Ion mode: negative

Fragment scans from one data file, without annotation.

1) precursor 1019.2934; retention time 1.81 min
mz:147.1875 int:22
mz:215.9720 int:100
mz:233.1697 int:19
mz:303.8256 int:20
mz:419.3260 int:24
mz:594.6392 int:20
mz:805.7313 int:22

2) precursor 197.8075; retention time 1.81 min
mz:78.9590 int:3
mz:160.8419 int:39
mz:162.8389 int:100
mz:197.8077 int:52

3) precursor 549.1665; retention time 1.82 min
mz:78.9589 int:100
mz:89.0243 int:17
mz:96.9693 int:47
mz:111.0191 int:10
mz:158.9250 int:12
mz:166.0605 int:11
mz:221.8869 int:18
mz:230.9070 int:12
mz:234.9294 int:12
mz:259.9641 int:10
mz:321.7039 int:14
mz:323.0271 int:83
mz:503.1676 int:14

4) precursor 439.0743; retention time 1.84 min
mz:78.9590 int:46
mz:96.9601 int:54
mz:96.9695 int:100

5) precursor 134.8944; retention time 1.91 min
mz:60.2105 int:32
mz:61.4386 int:32
mz:82.3145 int:33
mz:104.1802 int:41
mz:110.6059 int:35
mz:112.1379 int:33
mz:134.8941 int:100

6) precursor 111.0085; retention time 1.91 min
mz:67.0189 int:52
mz:83.7696 int:7
mz:83.8973 int:6
mz:85.2157 int:6
mz:111.0085 int:100

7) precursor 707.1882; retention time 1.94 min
mz:196.9814 int:20
mz:215.9102 int:100
mz:247.0740 int:23
mz:331.2180 int:20

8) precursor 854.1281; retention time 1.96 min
mz:64.0088 int:16
mz:91.9460 int:16
mz:215.9220 int:100
mz:265.0620 int:18
mz:303.8423 int:16
mz:578.7494 int:20

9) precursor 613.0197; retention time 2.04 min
mz:181.2023 int:21
mz:194.9697 int:16
mz:216.0180 int:100
mz:287.7253 int:18
mz:294.2701 int:18
mz:448.0054 int:18

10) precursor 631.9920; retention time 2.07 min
mz:216.9037 int:95
mz:216.9271 int:100
mz:367.2326 int:65
mz:374.2625 int:52
mz:387.9713 int:57
mz:390.6524 int:61
mz:438.0769 int:54
mz:516.4485 int:53
mz:524.0506 int:59
mz:621.3076 int:56

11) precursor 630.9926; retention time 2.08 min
mz:56.0552 int:20
mz:135.0414 int:19
mz:216.0889 int:100
mz:349.1367 int:22
mz:530.5952 int:21
mz:620.6725 int:24

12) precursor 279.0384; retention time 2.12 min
mz:50.0744 int:8
mz:54.9780 int:9
mz:61.9882 int:31
mz:63.0250 int:10
mz:78.9589 int:17
mz:88.9346 int:10
mz:96.9599 int:100
mz:113.0237 int:11
mz:115.9200 int:14
mz:122.8939 int:20
mz:131.0343 int:13
mz:159.0295 int:89
mz:192.8148 int:10

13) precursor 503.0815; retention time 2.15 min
mz:54.7944 int:2
mz:61.6027 int:2
mz:67.6907 int:2
mz:72.6618 int:2
mz:83.1224 int:2
mz:96.9598 int:100
mz:135.4815 int:2
mz:136.9400 int:3
mz:217.5956 int:4
mz:217.6201 int:4
mz:271.4343 int:2
mz:347.7264 int:3

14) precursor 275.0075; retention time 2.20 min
mz:82.0929 int:58
mz:88.0873 int:54
mz:112.9832 int:71
mz:134.8947 int:100

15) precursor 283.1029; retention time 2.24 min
mz:68.9261 int:7
mz:108.8995 int:31
mz:109.8975 int:32
mz:125.8923 int:24
mz:134.9149 int:17
mz:150.9104 int:13
mz:166.9099 int:9
mz:178.9039 int:36
mz:179.9027 int:100
mz:216.8974 int:17
mz:216.9211 int:15

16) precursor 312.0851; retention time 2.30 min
mz:63.9861 int:17
mz:93.8783 int:17
mz:99.9256 int:23
mz:111.0084 int:21
mz:112.0118 int:43
mz:115.9204 int:36
mz:116.9279 int:20
mz:156.8944 int:100
mz:185.8734 int:16
mz:191.0194 int:20
mz:192.0233 int:40
mz:208.9165 int:19
mz:218.7832 int:25
mz:218.8027 int:24
mz:255.0293 int:27
mz:283.0247 int:23
mz:298.0479 int:28

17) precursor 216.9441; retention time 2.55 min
mz:73.0295 int:2
mz:96.9599 int:100
mz:99.9256 int:13
mz:115.9203 int:18
mz:116.9283 int:85
mz:117.9281 int:2
mz:170.8818 int:3
mz:172.9533 int:4
mz:198.9348 int:3
mz:199.8506 int:31

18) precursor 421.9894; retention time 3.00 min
mz:107.9259 int:96
mz:185.8403 int:27
mz:189.9310 int:100
mz:259.9367 int:54
mz:277.9471 int:89
mz:319.9592 int:37
mz:421.9897 int:59

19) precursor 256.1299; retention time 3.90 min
mz:64.8872 int:23
mz:99.9255 int:46
mz:116.9282 int:29
mz:191.8561 int:100
mz:256.1305 int:81

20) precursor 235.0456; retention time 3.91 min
mz:90.9333 int:19
mz:134.8944 int:45
mz:147.0480 int:43
mz:162.8936 int:100
mz:205.0330 int:18
mz:218.1035 int:47

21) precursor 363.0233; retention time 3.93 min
mz:73.9708 int:17
mz:96.9600 int:61
mz:113.9654 int:17
mz:158.1005 int:20
mz:216.1947 int:100
mz:268.2533 int:19

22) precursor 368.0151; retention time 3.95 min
mz:91.9310 int:49
mz:99.9254 int:56
mz:116.9286 int:24
mz:154.9286 int:27
mz:191.8558 int:38
mz:218.9943 int:31
mz:219.0136 int:34
mz:288.0951 int:25
mz:310.8946 int:25
mz:324.0259 int:100

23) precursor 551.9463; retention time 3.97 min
mz:135.0570 int:100
mz:300.3737 int:95
mz:356.1576 int:96
mz:415.3125 int:98

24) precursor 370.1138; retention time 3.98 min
mz:53.6348 int:17
mz:79.5529 int:18
mz:208.0609 int:100
mz:217.6312 int:66
mz:291.5248 int:16
mz:298.1379 int:20

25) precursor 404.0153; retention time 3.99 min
mz:71.0387 int:29
mz:90.9226 int:38
mz:117.0786 int:33
mz:137.0231 int:100
mz:224.7573 int:43
mz:311.7509 int:37
mz:360.0251 int:49

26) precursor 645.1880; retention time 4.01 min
mz:215.8769 int:100
mz:256.0271 int:25
mz:349.7881 int:22
mz:352.9732 int:22
mz:446.7379 int:20
mz:450.4289 int:25

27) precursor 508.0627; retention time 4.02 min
mz:58.4601 int:58
mz:67.6076 int:58
mz:94.2837 int:71
mz:120.0477 int:58
mz:182.6867 int:61
mz:316.9664 int:100

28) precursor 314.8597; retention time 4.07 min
mz:61.9882 int:16
mz:90.9231 int:18
mz:91.9314 int:38
mz:215.9896 int:100
mz:265.0060 int:20

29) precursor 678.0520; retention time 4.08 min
mz:136.8936 int:48
mz:146.9530 int:49
mz:218.1916 int:42
mz:218.2120 int:100
mz:225.0497 int:46
mz:372.2792 int:44
mz:615.3092 int:46

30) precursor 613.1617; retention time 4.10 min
mz:51.9853 int:22
mz:87.9227 int:18
mz:102.1235 int:18
mz:103.1384 int:24
mz:127.8582 int:17
mz:177.9330 int:18
mz:188.0021 int:19
mz:216.0867 int:100
mz:240.9352 int:18
mz:333.2264 int:18
mz:520.1504 int:20
mz:594.7657 int:19

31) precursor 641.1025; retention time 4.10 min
mz:113.9604 int:18
mz:127.8642 int:22
mz:216.0058 int:100
mz:244.1396 int:17
mz:430.2965 int:19

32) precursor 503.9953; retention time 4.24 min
mz:80.8835 int:24
mz:107.9260 int:62
mz:189.9319 int:39
mz:216.2503 int:100
mz:259.9362 int:31
mz:345.3673 int:26
mz:453.9929 int:27

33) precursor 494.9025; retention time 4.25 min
mz:51.9946 int:34
mz:170.8902 int:100
mz:246.0916 int:37
mz:250.8466 int:45

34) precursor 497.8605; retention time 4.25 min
mz:83.9403 int:35
mz:191.8555 int:57
mz:218.1150 int:100
mz:292.6918 int:37
mz:308.2785 int:43
mz:356.0040 int:41
mz:395.9954 int:38

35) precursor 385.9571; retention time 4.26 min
mz:61.8866 int:23
mz:87.4603 int:27
mz:89.2612 int:28
mz:101.5711 int:26
mz:124.5149 int:28
mz:130.4661 int:24
mz:147.6000 int:29
mz:216.9490 int:100
mz:237.1303 int:26

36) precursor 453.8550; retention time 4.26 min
mz:104.0218 int:21
mz:124.8698 int:19
mz:155.8925 int:27
mz:216.2298 int:100
mz:262.8188 int:19
mz:383.8516 int:31

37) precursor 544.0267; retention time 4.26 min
mz:91.9312 int:39
mz:93.0344 int:91
mz:107.9265 int:44
mz:171.1013 int:31
mz:217.9604 int:100
mz:292.0982 int:32
mz:526.0112 int:54
mz:544.0268 int:49

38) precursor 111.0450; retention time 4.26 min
mz:50.4332 int:69
mz:55.6813 int:75
mz:57.3652 int:63
mz:68.2675 int:70
mz:83.3953 int:72
mz:87.3282 int:100
mz:98.6908 int:71

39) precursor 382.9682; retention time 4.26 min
mz:58.0448 int:24
mz:93.0053 int:27
mz:116.9284 int:100
mz:199.1341 int:25
mz:216.2160 int:25
mz:260.3111 int:23
mz:303.3776 int:27

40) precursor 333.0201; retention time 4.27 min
mz:104.9460 int:30
mz:111.0083 int:34
mz:253.2553 int:32
mz:265.0333 int:100

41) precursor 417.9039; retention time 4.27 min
mz:55.1557 int:18
mz:82.5742 int:18
mz:91.9377 int:19
mz:115.3687 int:18
mz:150.6855 int:16
mz:215.8883 int:100
mz:357.1555 int:19

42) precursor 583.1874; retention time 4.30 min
mz:87.0087 int:63
mz:216.7818 int:68
mz:216.8063 int:100
mz:231.2203 int:33

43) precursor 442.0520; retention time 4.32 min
mz:73.9038 int:19
mz:90.9232 int:37
mz:91.9310 int:57
mz:107.9257 int:29
mz:142.9834 int:20
mz:159.9568 int:44
mz:221.7445 int:25
mz:266.0186 int:62
mz:336.0262 int:30
mz:338.0403 int:32
mz:396.0492 int:100
mz:414.0559 int:70

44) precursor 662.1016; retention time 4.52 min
mz:53.3207 int:14
mz:69.4353 int:13
mz:74.0445 int:13
mz:81.2597 int:14
mz:132.1784 int:15
mz:148.3859 int:17
mz:215.8568 int:100
mz:267.0126 int:14
mz:443.5456 int:17

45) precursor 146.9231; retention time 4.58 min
mz:55.3786 int:100
mz:58.9975 int:94
mz:86.1386 int:88
mz:105.9301 int:80
mz:137.9959 int:90

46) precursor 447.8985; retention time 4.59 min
mz:59.0858 int:19
mz:96.0270 int:18
mz:96.9599 int:40
mz:216.2000 int:33
mz:216.2231 int:100

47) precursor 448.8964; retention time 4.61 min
mz:90.9243 int:100
mz:120.8879 int:84
mz:155.0052 int:79
mz:241.1646 int:78
mz:259.9102 int:85
mz:272.8115 int:80
mz:341.3793 int:84

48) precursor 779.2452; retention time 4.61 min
mz:64.8986 int:100
mz:467.6950 int:78
mz:527.1216 int:79
mz:685.0405 int:78

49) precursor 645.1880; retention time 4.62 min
mz:150.1763 int:18
mz:194.8323 int:19
mz:199.9182 int:21
mz:215.9681 int:100
mz:258.9420 int:19
mz:392.3222 int:20

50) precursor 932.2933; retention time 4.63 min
mz:216.2414 int:100
mz:240.2666 int:19
mz:458.4222 int:24
mz:617.3692 int:27

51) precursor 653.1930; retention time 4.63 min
mz:78.0815 int:19
mz:92.9280 int:18
mz:143.1746 int:15
mz:216.0996 int:100
mz:387.9931 int:22
mz:409.0405 int:17
mz:649.6791 int:19

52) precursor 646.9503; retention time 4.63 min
mz:56.8895 int:22
mz:79.0961 int:22
mz:216.1936 int:100
mz:451.1931 int:23
mz:592.1418 int:25

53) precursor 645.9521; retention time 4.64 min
mz:59.9677 int:80
mz:75.8999 int:72
mz:179.0314 int:83
mz:315.7973 int:77
mz:355.0588 int:82
mz:369.4243 int:89
mz:460.6826 int:100

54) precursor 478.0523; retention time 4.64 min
mz:58.3858 int:58
mz:95.8523 int:56
mz:121.5352 int:60
mz:175.9012 int:58
mz:252.3495 int:60
mz:432.0489 int:100

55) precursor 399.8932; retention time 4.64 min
mz:69.4365 int:33
mz:85.2217 int:27
mz:99.9258 int:74
mz:121.6783 int:29
mz:152.1257 int:27
mz:170.6623 int:29
mz:216.4347 int:27
mz:216.4575 int:100
mz:216.4812 int:62

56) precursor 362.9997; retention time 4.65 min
mz:87.0086 int:16
mz:96.9599 int:100
mz:111.0451 int:2
mz:363.0004 int:7

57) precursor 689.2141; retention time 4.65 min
mz:136.3550 int:19
mz:216.4615 int:36
mz:216.4865 int:100
mz:368.1572 int:20
mz:498.7602 int:21
mz:602.9327 int:22

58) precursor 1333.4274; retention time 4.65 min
mz:101.0240 int:37
mz:113.0239 int:15
mz:179.0571 int:25
mz:221.0658 int:21
mz:303.8394 int:19
mz:383.1159 int:31
mz:498.3662 int:16
mz:545.1715 int:30
mz:797.4021 int:16
mz:824.1312 int:17
mz:869.2700 int:31
mz:959.7593 int:17
mz:1031.3264 int:30
mz:1124.9406 int:20
mz:1171.3755 int:17
mz:1333.4258 int:100

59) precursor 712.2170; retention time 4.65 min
mz:194.8342 int:72
mz:210.0221 int:75
mz:477.7722 int:72
mz:516.8675 int:100

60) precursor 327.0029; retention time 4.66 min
mz:165.8271 int:28
mz:216.7910 int:100
mz:318.9221 int:28
mz:327.0037 int:55
